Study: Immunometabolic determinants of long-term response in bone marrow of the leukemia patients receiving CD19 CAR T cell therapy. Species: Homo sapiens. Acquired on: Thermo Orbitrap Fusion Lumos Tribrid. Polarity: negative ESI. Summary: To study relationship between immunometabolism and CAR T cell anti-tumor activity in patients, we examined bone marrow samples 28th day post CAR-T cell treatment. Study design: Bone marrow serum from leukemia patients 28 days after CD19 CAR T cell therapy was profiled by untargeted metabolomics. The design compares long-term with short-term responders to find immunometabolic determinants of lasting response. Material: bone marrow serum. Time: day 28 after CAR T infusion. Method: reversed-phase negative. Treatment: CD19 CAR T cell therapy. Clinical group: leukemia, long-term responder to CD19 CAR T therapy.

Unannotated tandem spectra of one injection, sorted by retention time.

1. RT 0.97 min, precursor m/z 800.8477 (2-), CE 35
(112.985 1000) (180.972 168) (248.960 679) (316.947 497) (384.934 294) (452.922 224) (520.909 188) (588.896 175) (656.883 136) (724.870 104) (792.857 86) (860.844 48)

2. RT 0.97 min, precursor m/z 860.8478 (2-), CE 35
(112.985 1000) (180.972 185) (248.960 763) (316.947 575) (384.934 334) (452.922 463) (520.908 341) (588.896 215) (656.883 82) (724.870 68) (792.857 74) (860.844 57) (928.831 39)

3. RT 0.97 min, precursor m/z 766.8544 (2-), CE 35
(112.985 1000) (180.973 171) (248.960 637) (290.948 37) (316.947 453) (384.934 246) (452.922 187) (520.909 159) (588.897 151) (656.884 101) (724.871 74) (792.858 50)

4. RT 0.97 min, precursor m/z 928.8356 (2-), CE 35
(112.985 1000) (180.973 195) (248.960 837) (316.947 629) (384.934 419) (452.922 354) (520.909 460) (588.896 313) (656.884 153) (724.871 97) (792.858 72) (860.845 86) (928.832 81) (996.820 67) (1064.806 37)

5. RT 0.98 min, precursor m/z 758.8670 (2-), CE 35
(112.985 1000) (180.973 172) (248.960 672) (316.947 497) (384.934 275) (452.922 227) (520.909 199) (588.897 178) (656.884 130) (724.871 102) (792.858 69) (860.846 35)

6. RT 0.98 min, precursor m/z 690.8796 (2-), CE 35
(112.985 1000) (180.973 157) (248.960 593) (316.947 440) (384.934 244) (452.922 219) (520.909 181) (588.896 143) (656.883 79) (724.871 40)

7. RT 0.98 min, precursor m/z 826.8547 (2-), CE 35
(112.985 1000) (178.295 31) (180.972 185) (248.960 699) (316.947 525) (384.934 324) (452.922 251) (520.909 206) (588.896 189) (656.884 147) (724.871 140) (792.858 143) (860.845 97) (928.831 51)

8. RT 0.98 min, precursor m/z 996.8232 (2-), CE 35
(112.985 1000) (180.972 197) (248.960 905) (316.947 702) (384.934 403) (452.922 436) (520.909 417) (588.896 456) (656.884 264) (724.871 148) (792.858 111) (860.845 94) (928.832 110) (996.819 109) (1064.806 98) (1132.793 74) (1200.780 53)

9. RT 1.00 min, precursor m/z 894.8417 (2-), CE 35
(112.985 1000) (178.300 40) (180.972 164) (248.960 752) (316.947 504) (384.934 347) (452.922 290) (520.909 230) (588.896 202) (656.884 137) (724.871 131) (792.858 144) (860.845 146) (928.832 108) (996.819 67) (1064.804 39)

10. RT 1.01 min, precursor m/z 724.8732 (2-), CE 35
(112.985 1000) (178.295 36) (180.973 159) (248.960 603) (316.947 541) (384.934 295) (452.922 258) (520.909 121) (588.896 49)

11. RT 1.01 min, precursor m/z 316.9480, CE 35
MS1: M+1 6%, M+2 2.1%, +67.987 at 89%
(112.985 1000)

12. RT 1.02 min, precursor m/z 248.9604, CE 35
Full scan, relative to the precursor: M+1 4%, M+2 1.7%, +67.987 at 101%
(44.998 1000) (112.985 407)

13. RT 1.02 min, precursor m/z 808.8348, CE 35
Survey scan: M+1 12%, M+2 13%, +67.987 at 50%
(92.928 339) (94.925 355) (96.922 87) (102.956 444) (104.953 256) (112.985 1000) (180.973 105) (210.842 30) (218.873 39) (220.871 58) (222.868 30) (228.902 48) (230.899 76) (238.931 89) (240.928 76) (248.960 254) (268.800 57) (276.832 35) (278.829 67) (280.826 53) (286.861 46) (288.858 84) (290.856 49) (296.890 58) (298.887 88) (306.919 61) (308.915 34) (316.948 170) (384.935 106) (452.923 50)

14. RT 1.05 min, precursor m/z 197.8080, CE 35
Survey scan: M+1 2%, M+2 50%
(160.841 401) (162.838 1000) (197.807 151)

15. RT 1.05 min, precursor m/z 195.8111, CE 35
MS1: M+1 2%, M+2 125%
(160.841 1000) (195.810 115)

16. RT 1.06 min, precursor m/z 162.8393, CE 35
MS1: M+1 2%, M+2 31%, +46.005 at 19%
(44.998 28) (47.909 13) (51.076 12) (71.072 12) (94.925 305) (118.992 19) (162.838 1000)

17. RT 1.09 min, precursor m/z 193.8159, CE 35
(59.013 43) (158.846 1000) (193.815 100)

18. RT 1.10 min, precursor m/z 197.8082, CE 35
(160.841 398) (162.838 1000) (197.807 180)

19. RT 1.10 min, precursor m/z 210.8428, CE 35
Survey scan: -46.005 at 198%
(92.927 1000) (94.924 964)

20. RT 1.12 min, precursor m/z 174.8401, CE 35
(80.108 63) (99.925 275) (106.115 63) (116.928 1000) (131.082 317) (174.839 490)

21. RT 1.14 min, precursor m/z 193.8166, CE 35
(158.846 1000) (193.815 114)

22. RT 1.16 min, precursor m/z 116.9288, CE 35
(73.029 78) (99.925 1000) (116.928 559)

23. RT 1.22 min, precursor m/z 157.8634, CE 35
(41.998 91) (43.002 57) (47.926 54) (109.861 89) (122.894 285) (125.873 1000) (130.943 65) (157.862 548)

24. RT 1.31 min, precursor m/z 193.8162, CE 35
(44.998 85) (72.082 34) (133.013 30) (158.846 1000) (193.815 141)

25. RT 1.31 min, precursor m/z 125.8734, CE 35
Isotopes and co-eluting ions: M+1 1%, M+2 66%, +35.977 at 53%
(51.107 334) (64.888 364) (77.619 361) (81.808 361) (82.484 363) (112.245 322) (125.873 1000)

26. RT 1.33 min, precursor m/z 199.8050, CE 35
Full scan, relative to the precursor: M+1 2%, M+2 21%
(114.951 44) (115.951 36) (162.838 1000) (164.835 863) (199.804 166)

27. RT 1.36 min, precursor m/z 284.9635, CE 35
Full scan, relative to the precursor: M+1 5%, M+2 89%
(125.873 1000) (160.841 151)

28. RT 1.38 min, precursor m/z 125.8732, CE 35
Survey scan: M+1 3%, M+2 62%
(41.998 209) (56.067 144) (57.975 340) (82.029 137) (114.025 142) (125.873 1000)

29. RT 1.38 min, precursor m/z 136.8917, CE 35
(44.998 1000) (93.034 37) (93.045 33) (99.925 141) (136.891 206)

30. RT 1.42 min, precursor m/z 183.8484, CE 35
(57.975 1000)

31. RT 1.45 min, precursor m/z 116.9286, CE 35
(74.024 42) (99.925 1000) (116.928 597)

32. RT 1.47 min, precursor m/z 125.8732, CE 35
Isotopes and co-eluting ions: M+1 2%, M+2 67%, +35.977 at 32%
(57.975 1000) (88.910 278) (117.053 249) (125.873 507)

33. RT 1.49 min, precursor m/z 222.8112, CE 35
(44.998 757) (75.924 600) (92.995 1000) (96.039 710) (109.933 755)

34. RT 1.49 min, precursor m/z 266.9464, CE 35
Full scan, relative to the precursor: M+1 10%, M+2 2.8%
(98.955 32) (109.933 239) (121.999 1000) (123.007 52) (125.928 199) (133.944 96) (152.939 32) (165.005 693) (166.012 48) (248.935 72)

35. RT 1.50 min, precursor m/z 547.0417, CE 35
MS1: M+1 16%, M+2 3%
(167.020 1000) (357.030 180)

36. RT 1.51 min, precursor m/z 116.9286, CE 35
(99.925 1000) (116.928 572)

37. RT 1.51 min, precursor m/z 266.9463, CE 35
(89.024 1000) (96.940 41) (114.951 184) (122.956 51) (136.972 34) (140.967 92) (150.987 46) (152.967 297) (166.982 81) (168.961 149) (180.998 130) (194.977 50) (196.993 43) (224.987 127)

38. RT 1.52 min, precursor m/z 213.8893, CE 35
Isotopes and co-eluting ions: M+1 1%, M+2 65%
(125.873 1000)

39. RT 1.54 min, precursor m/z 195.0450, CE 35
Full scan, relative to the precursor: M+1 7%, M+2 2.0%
(41.003 39) (42.009 95) (44.025 62) (45.031 56) (59.047 78) (60.053 286) (61.059 231) (67.018 37) (68.025 53) (69.031 37) (87.008 30) (87.042 185) (88.015 487) (88.048 591) (89.021 1000) (89.054 280) (90.027 164) (112.014 376) (113.021 930) (114.027 648) (132.038 43) (160.841 295) (195.044 38)

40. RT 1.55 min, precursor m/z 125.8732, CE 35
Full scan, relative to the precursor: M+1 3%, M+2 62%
(50.728 236) (61.881 145) (66.196 158) (78.318 159) (83.107 158) (83.774 147) (88.254 175) (89.024 321) (93.234 154) (125.872 1000)
